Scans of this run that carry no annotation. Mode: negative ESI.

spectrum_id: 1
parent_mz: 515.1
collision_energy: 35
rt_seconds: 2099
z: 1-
mz: [353.0,354.1,203.0,298.9,317.0,335.0,255.2,173.0,179.1]
ab: [100,18,13,10,8,5,5,4,4]

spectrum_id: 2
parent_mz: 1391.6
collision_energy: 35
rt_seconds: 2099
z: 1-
mz: [1369.4,1371.1,1370.3,1227.2,1350.3,1256.7,1372.2,1355.2,932.7,1065.4,1343.4,1229.0,933.6,1353.9]
ab: [100,46,42,26,16,14,13,11,11,11,10,10,9,8]

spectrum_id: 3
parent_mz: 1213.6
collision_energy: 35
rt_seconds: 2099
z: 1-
mz: [1051.3,1052.4,1049.4,889.3,919.3,890.4,920.4,1082.3,1081.2,757.4]
ab: [100,68,12,12,9,6,4,4,4,3]

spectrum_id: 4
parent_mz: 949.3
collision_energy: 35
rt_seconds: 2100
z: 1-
mz: [725.1,707.1,889.1,887.1,931.1,708.1,726.2,888.1,890.2,285.0,932.2,663.1,807.1,664.0]
ab: [100,88,56,49,47,32,32,20,20,19,19,17,11,7]

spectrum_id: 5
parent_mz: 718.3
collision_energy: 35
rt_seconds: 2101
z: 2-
mz: [695.2,672.4,1345.4,1346.4,671.2,1344.6,1343.4]
ab: [100,41,37,20,4,3,3]

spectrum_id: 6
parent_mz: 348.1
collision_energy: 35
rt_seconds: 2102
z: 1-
mz: [304.0,207.0,290.8,305.0,208.1]
ab: [100,93,22,5,4]

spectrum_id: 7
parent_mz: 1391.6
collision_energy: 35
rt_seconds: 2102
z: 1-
mz: [1369.7,1370.6,1227.3,1350.6,1228.5,1258.8,1226.4,1363.9,1047.2,1256.6,1352.9,1368.8,1045.1,1355.2]
ab: [100,94,64,54,40,30,30,23,23,22,21,20,20,15]

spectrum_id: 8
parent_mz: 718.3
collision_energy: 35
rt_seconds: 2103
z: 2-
mz: [695.3,672.4,1345.4,1346.4,694.3,1344.5,671.3,1343.3,649.2,578.1]
ab: [100,44,34,19,11,5,4,4,3,2]

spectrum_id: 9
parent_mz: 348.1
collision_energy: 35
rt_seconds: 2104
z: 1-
mz: [206.9,304.0,290.9,305.0,208.0,279.0]
ab: [100,100,27,4,3,3]

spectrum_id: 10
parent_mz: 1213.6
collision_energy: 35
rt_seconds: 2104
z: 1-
mz: [1051.4,1052.3,1050.8,1049.4,889.4,919.3,890.5,1079.4,920.5,1165.3,1081.4,1080.7,757.3,1082.4]
ab: [100,82,30,22,14,10,8,6,6,5,5,4,4,3]

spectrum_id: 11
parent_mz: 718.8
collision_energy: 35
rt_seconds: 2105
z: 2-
mz: [695.3,1345.5,672.2,1346.4,672.9,694.2,696.2,1344.7,1347.5,671.3,1343.3,578.1,649.0,651.9]
ab: [100,30,25,23,20,12,12,8,7,5,4,3,2,2]

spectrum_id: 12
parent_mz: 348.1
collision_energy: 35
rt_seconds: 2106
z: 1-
mz: [304.0,206.9,290.9,305.2,208.0,278.9]
ab: [100,99,26,5,3,2]

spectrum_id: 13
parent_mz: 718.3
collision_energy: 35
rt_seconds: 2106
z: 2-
mz: [695.3,1345.4,672.1,694.2,1346.4,672.8,671.1,1343.4,1344.3,1213.4,578.0]
ab: [100,43,41,27,19,13,10,10,8,2,2]

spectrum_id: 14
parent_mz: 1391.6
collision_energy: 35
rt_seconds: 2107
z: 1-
mz: [1370.1,1344.7,1372.3,1227.0,1228.3,1257.4,885.6,1047.3,1283.5,1291.0,1170.1,964.4,1239.9,941.2]
ab: [100,52,42,41,38,34,31,28,28,27,27,24,22,22]

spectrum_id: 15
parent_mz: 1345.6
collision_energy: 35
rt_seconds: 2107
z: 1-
mz: [1213.4,1183.4,1211.3,1181.4,1214.5,1184.5,1182.6,1212.4,1051.5,1052.4,1049.4,889.4,1050.7,887.3]
ab: [100,79,67,59,58,47,42,36,30,16,14,13,8,6]

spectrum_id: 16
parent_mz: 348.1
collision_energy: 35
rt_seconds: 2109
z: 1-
mz: [206.9,304.0,290.9,305.1,208.0,278.9]
ab: [100,100,25,6,4,2]

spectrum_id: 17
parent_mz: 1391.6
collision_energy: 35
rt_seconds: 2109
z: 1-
mz: [1369.3,1343.5,1095.4,1227.3,1368.1,1345.1,1257.5,1214.7,1344.4,1229.6,1048.2,1356.1,1370.0,1352.7]
ab: [100,51,32,31,30,22,21,20,20,19,19,18,17,17]

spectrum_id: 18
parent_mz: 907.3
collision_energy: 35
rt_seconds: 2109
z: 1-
mz: [741.1,723.1,742.1,724.2,609.2]
ab: [100,32,31,8,2]

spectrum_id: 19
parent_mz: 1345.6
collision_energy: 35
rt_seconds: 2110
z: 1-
mz: [1213.4,1211.3,1181.4,1183.4,1182.4,1212.4,1214.5,1184.4,1051.4,1049.3,1052.4,1050.4,889.4,887.3]
ab: [100,97,92,90,53,51,50,40,27,18,12,12,10,9]

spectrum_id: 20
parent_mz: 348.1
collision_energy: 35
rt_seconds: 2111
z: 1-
mz: [304.0,207.0,290.8,305.0,208.1]
ab: [100,100,28,5,3]

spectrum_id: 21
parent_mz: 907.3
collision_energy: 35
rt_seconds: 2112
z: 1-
mz: [741.0,742.1,723.1,724.1,591.1]
ab: [100,35,34,10,2]

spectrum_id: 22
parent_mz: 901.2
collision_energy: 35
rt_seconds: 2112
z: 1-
mz: [707.1,725.1,708.2,739.1,726.1,740.1,721.1,751.1]
ab: [100,51,29,21,16,7,4,3]

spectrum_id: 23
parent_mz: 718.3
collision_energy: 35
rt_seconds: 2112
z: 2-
mz: [694.3,695.3,671.4,672.4,1345.4,1343.4,1344.4,1346.4,578.0,649.3,662.3]
ab: [100,61,54,43,43,39,24,16,4,3,3]

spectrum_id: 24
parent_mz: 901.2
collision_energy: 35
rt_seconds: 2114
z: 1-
mz: [707.1,725.1,708.1,739.1,726.2,740.1,721.1,751.2]
ab: [100,50,30,20,17,6,5,3]

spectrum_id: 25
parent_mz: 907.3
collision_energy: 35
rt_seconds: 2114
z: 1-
mz: [741.1,723.0,742.1,724.1,609.1]
ab: [100,29,28,9,2]

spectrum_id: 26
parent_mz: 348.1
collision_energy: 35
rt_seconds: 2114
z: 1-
mz: [304.0,207.0,290.9,305.0,208.0,278.9]
ab: [100,96,26,4,4,2]

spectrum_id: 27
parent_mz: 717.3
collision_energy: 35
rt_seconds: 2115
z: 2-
mz: [671.4,694.0,1343.4,694.8,1344.4,672.3,1345.4,670.3,673.1,686.1,649.2,662.3,1325.3,692.6]
ab: [100,92,75,69,42,16,14,9,6,5,4,4,4,2]

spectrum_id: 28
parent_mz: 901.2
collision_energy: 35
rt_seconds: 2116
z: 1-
mz: [707.1,725.1,708.1,739.1,726.1,740.1,721.1,751.0,601.2]
ab: [100,50,33,22,17,6,3,3,2]

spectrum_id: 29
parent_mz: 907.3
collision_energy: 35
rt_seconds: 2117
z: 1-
mz: [741.1,723.0,742.2,724.0,591.1]
ab: [100,31,30,10,2]

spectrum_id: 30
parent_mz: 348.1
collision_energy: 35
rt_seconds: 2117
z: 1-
mz: [304.0,207.0,290.9,305.0,208.0,278.8]
ab: [100,96,25,5,4,3]

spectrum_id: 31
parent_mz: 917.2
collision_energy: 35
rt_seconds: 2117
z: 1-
mz: [741.1,742.1,723.1,724.1,755.1]
ab: [100,32,17,6,6]

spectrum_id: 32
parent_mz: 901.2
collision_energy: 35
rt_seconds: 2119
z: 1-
mz: [707.1,725.1,708.1,739.1,726.1,740.1,721.0,751.2]
ab: [100,51,28,21,16,6,5,3]

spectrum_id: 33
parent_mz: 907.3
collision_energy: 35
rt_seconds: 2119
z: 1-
mz: [741.1,742.1,723.1,724.1,609.1]
ab: [100,33,33,10,2]

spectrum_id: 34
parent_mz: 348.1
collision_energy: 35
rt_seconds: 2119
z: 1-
mz: [304.0,206.9,290.9,305.1,208.1,278.8]
ab: [100,99,25,7,3,2]

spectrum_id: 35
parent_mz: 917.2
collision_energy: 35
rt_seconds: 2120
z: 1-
mz: [741.1,742.1,723.0,755.1,724.0]
ab: [100,34,16,6,5]

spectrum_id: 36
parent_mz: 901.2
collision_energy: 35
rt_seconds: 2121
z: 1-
mz: [707.1,725.1,708.2,739.1,726.2,740.2,721.1,751.1]
ab: [100,49,30,21,17,5,5,2]

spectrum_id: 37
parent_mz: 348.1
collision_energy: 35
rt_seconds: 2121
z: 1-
mz: [304.0,207.0,290.8,305.0,208.0]
ab: [100,97,27,5,4]

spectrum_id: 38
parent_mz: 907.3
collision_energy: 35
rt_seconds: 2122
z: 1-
mz: [741.1,723.1,742.2,724.0,725.1,591.1]
ab: [100,30,30,10,2,2]

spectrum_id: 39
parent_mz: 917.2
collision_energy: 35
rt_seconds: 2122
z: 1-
mz: [741.0,742.1,723.1,755.1,724.0]
ab: [100,31,17,6,4]

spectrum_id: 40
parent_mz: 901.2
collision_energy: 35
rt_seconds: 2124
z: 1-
mz: [707.0,725.1,708.1,739.1,726.1,740.1,721.1,751.0]
ab: [100,52,30,22,19,5,4,3]

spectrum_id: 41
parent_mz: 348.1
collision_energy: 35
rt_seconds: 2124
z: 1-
mz: [304.0,207.0,290.9,305.1,208.1,279.0]
ab: [100,92,23,4,3,3]

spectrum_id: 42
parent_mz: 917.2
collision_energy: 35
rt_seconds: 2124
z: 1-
mz: [741.1,742.1,723.1,724.2,755.1]
ab: [100,35,18,6,4]

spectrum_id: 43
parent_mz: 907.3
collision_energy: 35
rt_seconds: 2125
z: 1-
mz: [741.1,723.2,742.2,724.2,725.3,609.1,837.1,871.0,726.2]
ab: [100,34,27,8,6,4,3,3,2]

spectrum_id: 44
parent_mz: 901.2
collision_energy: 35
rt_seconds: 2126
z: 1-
mz: [707.1,725.1,708.2,739.0,726.1,740.1,721.1,751.1,575.2]
ab: [100,51,32,22,19,8,6,4,2]

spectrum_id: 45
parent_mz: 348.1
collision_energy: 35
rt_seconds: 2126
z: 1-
mz: [304.0,207.0,290.8,305.2,208.1]
ab: [100,95,24,4,4]

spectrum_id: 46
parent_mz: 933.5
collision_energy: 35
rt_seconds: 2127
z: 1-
mz: [771.3,772.4,915.3,753.3,916.4,754.3,609.3,707.5,887.3,610.4,726.1,725.3]
ab: [100,48,42,23,22,9,8,4,2,2,2,2]

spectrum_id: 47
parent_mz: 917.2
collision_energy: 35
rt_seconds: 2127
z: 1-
mz: [741.1,742.2,723.1,755.0,724.1]
ab: [100,33,20,5,4]

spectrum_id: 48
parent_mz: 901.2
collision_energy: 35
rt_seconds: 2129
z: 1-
mz: [707.1,725.1,708.1,739.1,726.2,740.2,721.2,601.2]
ab: [100,54,32,25,18,8,5,2]

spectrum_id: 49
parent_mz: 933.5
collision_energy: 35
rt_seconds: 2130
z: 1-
mz: [771.4,915.3,772.4,753.3,916.4,754.3,609.3,707.2,735.4,726.2,591.3,610.3]
ab: [100,43,37,24,16,8,8,3,3,3,2,2]

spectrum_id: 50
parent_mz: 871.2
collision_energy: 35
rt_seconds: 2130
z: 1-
mz: [707.1,725.1,708.2,726.0,751.2,752.0]
ab: [100,73,31,23,6,2]

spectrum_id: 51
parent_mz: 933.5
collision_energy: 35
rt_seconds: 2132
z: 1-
mz: [771.3,772.3,915.4,753.4,916.5,754.5,609.3,707.3,735.3,725.1,591.3,726.1,736.3]
ab: [100,43,42,24,20,7,7,4,4,4,2,2,2]

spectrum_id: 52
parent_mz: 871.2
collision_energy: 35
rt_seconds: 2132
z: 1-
mz: [707.1,725.1,726.1,708.1,751.1,575.0]
ab: [100,86,30,30,4,2]

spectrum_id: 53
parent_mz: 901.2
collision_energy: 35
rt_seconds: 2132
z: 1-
mz: [707.1,725.1,708.1,739.2,726.1,740.2,853.4,832.0,721.2,751.0,833.1,765.5]
ab: [100,43,29,23,15,5,3,3,3,2,2,2]

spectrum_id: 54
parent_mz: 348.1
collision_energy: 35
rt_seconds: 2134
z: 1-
mz: [207.0,304.0,290.9,305.2,278.9,208.1]
ab: [100,93,21,7,3,3]

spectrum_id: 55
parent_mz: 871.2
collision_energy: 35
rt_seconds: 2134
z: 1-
mz: [707.0,725.1,708.1,726.2,751.2]
ab: [100,92,32,30,6]

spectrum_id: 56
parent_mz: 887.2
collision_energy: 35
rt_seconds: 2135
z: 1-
mz: [741.1,742.2,723.0,724.1]
ab: [100,30,11,4]

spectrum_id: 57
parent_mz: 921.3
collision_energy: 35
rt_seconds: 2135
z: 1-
mz: [741.1,877.1,742.1,723.1,878.1,724.0,301.0,609.1,903.0,619.1]
ab: [100,52,37,33,16,8,5,4,3,2]

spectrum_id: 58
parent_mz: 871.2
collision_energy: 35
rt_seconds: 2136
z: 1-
mz: [707.1,725.1,708.1,726.0,751.0,752.1]
ab: [100,85,31,28,6,3]

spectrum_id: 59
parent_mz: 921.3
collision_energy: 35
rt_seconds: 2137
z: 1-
mz: [741.1,877.2,742.1,723.0,878.3,724.1,609.1,903.1,301.0]
ab: [100,40,30,29,18,10,5,4,3]

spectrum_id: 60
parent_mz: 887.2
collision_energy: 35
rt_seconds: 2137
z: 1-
mz: [741.1,742.1,723.2,724.1]
ab: [100,28,12,2]

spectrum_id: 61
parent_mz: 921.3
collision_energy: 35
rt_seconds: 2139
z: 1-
mz: [741.1,877.1,723.1,742.2,878.2,724.2,609.1,903.1,301.1,619.1]
ab: [100,44,29,28,18,12,5,5,4,2]

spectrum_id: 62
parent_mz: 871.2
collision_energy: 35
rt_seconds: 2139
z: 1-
mz: [707.1,725.1,708.1,726.0,751.1]
ab: [100,90,30,27,5]

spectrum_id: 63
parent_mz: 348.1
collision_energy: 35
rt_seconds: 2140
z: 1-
mz: [304.0,207.0,290.8,305.1,208.0,278.9]
ab: [100,97,29,7,4,2]

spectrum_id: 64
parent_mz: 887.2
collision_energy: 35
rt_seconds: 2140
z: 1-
mz: [741.1,742.1,723.0]
ab: [100,33,10]

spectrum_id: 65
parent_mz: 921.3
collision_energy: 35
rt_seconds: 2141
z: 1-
mz: [741.1,877.1,742.1,723.0,878.1,724.1,903.1,609.1,301.0]
ab: [100,43,33,32,19,11,5,5,3]

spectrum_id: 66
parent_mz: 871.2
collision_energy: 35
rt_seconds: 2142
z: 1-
mz: [707.1,725.0,726.0,708.2,751.1]
ab: [100,81,30,28,6]

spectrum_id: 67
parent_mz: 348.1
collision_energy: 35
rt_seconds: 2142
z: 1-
mz: [207.0,304.0,290.8,305.0,207.9,278.9]
ab: [100,95,24,4,3,3]

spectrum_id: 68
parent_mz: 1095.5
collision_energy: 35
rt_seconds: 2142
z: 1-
mz: [1048.5,1047.3,1049.3,872.0,871.1,1074.5,934.0,1073.5,933.3,1030.2,875.1,873.5,928.6,931.0]
ab: [100,68,65,40,37,28,28,27,26,23,15,14,14,14]

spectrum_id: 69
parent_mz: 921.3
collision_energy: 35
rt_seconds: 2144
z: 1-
mz: [741.1,877.1,723.1,742.1,878.2,724.1,609.1,903.2,301.1,904.2,591.2]
ab: [100,54,33,31,20,11,8,3,3,3,2]

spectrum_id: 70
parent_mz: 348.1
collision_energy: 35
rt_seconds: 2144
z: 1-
mz: [304.0,207.0,290.9,305.0,208.1,278.8]
ab: [100,96,24,7,4,3]

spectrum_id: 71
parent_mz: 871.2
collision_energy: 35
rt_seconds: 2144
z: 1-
mz: [707.1,725.1,726.2,708.1,575.1,751.1,593.1,285.0]
ab: [100,99,43,33,5,4,2,2]

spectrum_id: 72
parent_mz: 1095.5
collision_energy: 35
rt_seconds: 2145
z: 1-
mz: [1047.3,1048.3,1049.3,1073.2,933.5,931.6,1060.4,977.0,1026.2,1030.5,1031.3,872.2,870.8,1076.7]
ab: [100,62,51,48,32,30,29,20,16,16,15,14,14,14]

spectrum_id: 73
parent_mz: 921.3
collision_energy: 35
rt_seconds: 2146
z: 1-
mz: [741.0,877.1,723.1,742.2,878.1,724.1,609.2,903.1,301.1,904.1]
ab: [100,51,35,33,19,10,6,5,4,2]

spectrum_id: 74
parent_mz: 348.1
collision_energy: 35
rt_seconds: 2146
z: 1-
mz: [206.9,304.0,290.9,305.1,208.0,278.9]
ab: [100,93,24,5,4,2]

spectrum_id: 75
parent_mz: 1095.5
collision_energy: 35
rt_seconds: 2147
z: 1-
mz: [1048.3,932.3,1049.6,819.2,1030.3,887.1,1002.6,933.2,1077.3,1060.6,1046.8,1047.4,723.1,1063.3]
ab: [100,58,47,29,28,24,23,22,22,21,20,19,18,16]

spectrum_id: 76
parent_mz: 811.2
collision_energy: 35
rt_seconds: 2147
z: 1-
mz: [741.1,723.1,742.1,724.0,300.0,301.0,609.0,591.0,271.1,545.1,679.2,764.7]
ab: [100,54,34,18,8,5,5,4,3,2,2,2]

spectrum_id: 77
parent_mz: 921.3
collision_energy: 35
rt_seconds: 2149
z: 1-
mz: [741.1,877.1,723.1,742.1,878.1,724.1,609.1,301.0,903.1,619.2,610.3]
ab: [100,47,30,29,18,11,4,3,3,2,2]

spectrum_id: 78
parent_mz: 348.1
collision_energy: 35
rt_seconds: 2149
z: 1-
mz: [304.0,207.0,290.9,305.0,208.1,278.9]
ab: [100,95,22,4,3,2]

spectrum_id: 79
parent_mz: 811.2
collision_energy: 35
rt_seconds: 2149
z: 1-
mz: [741.1,723.1,742.1,724.1,300.0,609.1,591.1,301.1,271.0]
ab: [100,55,30,18,9,5,5,4,3]

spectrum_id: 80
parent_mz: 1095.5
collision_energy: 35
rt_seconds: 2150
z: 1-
mz: [1047.6,1048.4,1049.2,1074.6,1073.7,1046.9,1075.5,1077.3,931.8,871.0,887.7,707.2,947.4,873.8]
ab: [100,94,84,58,36,33,28,27,26,24,24,18,18,17]

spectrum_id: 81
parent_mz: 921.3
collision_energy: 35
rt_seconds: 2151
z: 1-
mz: [741.1,877.1,723.1,742.1,878.1,724.1,609.1,903.1,301.1,300.1]
ab: [100,48,34,32,21,13,5,5,4,2]

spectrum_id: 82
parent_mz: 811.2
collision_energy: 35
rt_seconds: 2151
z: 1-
mz: [741.1,723.1,742.2,724.1,300.0,591.0,609.2,301.1]
ab: [100,52,31,19,9,6,6,5]

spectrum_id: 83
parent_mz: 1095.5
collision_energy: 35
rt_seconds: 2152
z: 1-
mz: [1047.3,1049.5,1048.7,933.4,931.3,753.0,1075.9,1073.6,932.5,1077.5,783.1,871.1,1060.2,1002.1]
ab: [100,94,82,75,71,55,50,49,48,42,38,30,28,24]

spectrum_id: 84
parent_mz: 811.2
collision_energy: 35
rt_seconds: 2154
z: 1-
mz: [741.1,723.1,742.1,724.2,300.0,591.1,609.1,301.0,705.1,271.0]
ab: [100,57,30,17,8,6,5,4,2,2]

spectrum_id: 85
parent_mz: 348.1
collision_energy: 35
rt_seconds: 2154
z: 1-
mz: [207.0,304.0,290.8,305.1,208.0,278.9]
ab: [100,99,24,5,4,2]

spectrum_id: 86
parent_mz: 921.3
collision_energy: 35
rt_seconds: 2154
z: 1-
mz: [741.1,877.1,742.1,723.1,878.2,724.1,903.0,609.0,904.2,300.9,873.0,875.3]
ab: [100,44,35,32,20,10,6,5,3,3,2,2]

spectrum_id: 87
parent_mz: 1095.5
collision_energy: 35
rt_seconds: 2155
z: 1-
mz: [1048.4,1047.3,1074.0,933.4,932.4,1060.4,931.1,1049.4,1075.5,887.5,812.4,917.7,1001.6,1040.4]
ab: [100,56,46,45,43,41,40,27,27,24,23,22,18,18]

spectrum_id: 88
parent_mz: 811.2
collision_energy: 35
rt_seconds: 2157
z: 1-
mz: [741.1,723.1,742.2,724.1,300.0,591.0,609.0,301.0,545.2]
ab: [100,53,31,15,10,6,4,4,2]

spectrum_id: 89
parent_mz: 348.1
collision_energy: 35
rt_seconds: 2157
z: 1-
mz: [304.1,207.0,290.9,305.2,208.1,278.9]
ab: [100,99,26,5,4,2]

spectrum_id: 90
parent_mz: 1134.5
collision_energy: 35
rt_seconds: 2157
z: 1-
mz: [1088.3,1087.7]
ab: [100,9]

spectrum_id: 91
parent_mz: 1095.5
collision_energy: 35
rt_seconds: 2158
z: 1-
mz: [1060.3,1048.3,1049.3,1047.2,873.1,1073.5,1074.4,1030.5,958.4,1027.9,837.8,912.7,934.2,933.6]
ab: [100,100,57,54,47,30,29,29,19,16,15,14,14,14]
